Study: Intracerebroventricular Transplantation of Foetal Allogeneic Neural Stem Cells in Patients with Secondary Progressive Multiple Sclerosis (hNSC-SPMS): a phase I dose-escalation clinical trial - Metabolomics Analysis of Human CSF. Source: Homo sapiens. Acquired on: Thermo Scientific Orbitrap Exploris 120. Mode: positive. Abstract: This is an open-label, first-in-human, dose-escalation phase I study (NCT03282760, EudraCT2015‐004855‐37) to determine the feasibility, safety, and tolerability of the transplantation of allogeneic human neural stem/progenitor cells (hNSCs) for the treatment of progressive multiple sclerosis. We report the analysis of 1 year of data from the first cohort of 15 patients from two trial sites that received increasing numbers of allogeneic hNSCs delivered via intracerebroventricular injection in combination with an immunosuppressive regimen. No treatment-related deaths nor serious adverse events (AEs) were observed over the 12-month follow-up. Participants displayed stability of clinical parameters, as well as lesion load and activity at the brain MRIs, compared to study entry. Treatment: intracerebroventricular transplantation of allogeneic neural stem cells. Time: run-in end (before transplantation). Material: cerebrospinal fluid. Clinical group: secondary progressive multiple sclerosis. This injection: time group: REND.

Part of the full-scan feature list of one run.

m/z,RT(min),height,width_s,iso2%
221.003,0.71,1.3e6,1,-
137.046,0.71,1.2e6,1,-
150.058,0.71,1.2e6,1,-
153.041,0.71,1.1e6,1,-
230.186,0.71,9.4e5,1,-
220.019,0.71,8.9e5,1,-
178.993,0.71,8.4e5,1,-
166.086,0.71,2.6e6,1,-
425.215,0.71,1.3e6,2,-
132.987,0.71,8.4e5,1,-
172.956,0.80,2.5e6,9,35
172.977,0.87,1.4e6,6,-
169.036,0.89,1.0e6,1,-
371.101,0.90,1.8e6,71,-
176.055,0.90,1.6e6,1,-
198.037,0.90,1.3e6,1,-
150.058,0.90,1.1e6,1,-
215.016,0.90,9.6e6,1,-
287.980,0.90,4.3e6,1,9
137.046,0.90,2.1e6,1,-
438.981,0.90,9.3e5,1,-
210.061,0.90,8.5e5,1,-
153.041,0.91,1.6e6,1,-
171.149,0.91,8.2e5,2,-
182.081,0.91,4.5e6,1,-
177.102,0.91,2.0e6,1,-
268.104,0.91,1.3e6,1,-
130.050,0.91,1.2e6,2,-
165.055,0.91,9.2e5,1,-
331.284,0.95,1.6e6,69,-
172.977,0.96,1.4e6,9,-
132.102,1.00,3.4e6,7,-
172.956,1.09,9.8e5,22,-
99.512,1.11,2.7e6,62,-
463.131,1.12,8.2e5,73,-
90.526,1.14,8.6e5,60,-
77.999,1.26,9.6e5,54,-
99.014,1.28,1.4e6,71,-
100.510,1.31,1.1e6,62,-
87.004,1.35,1.3e6,53,-
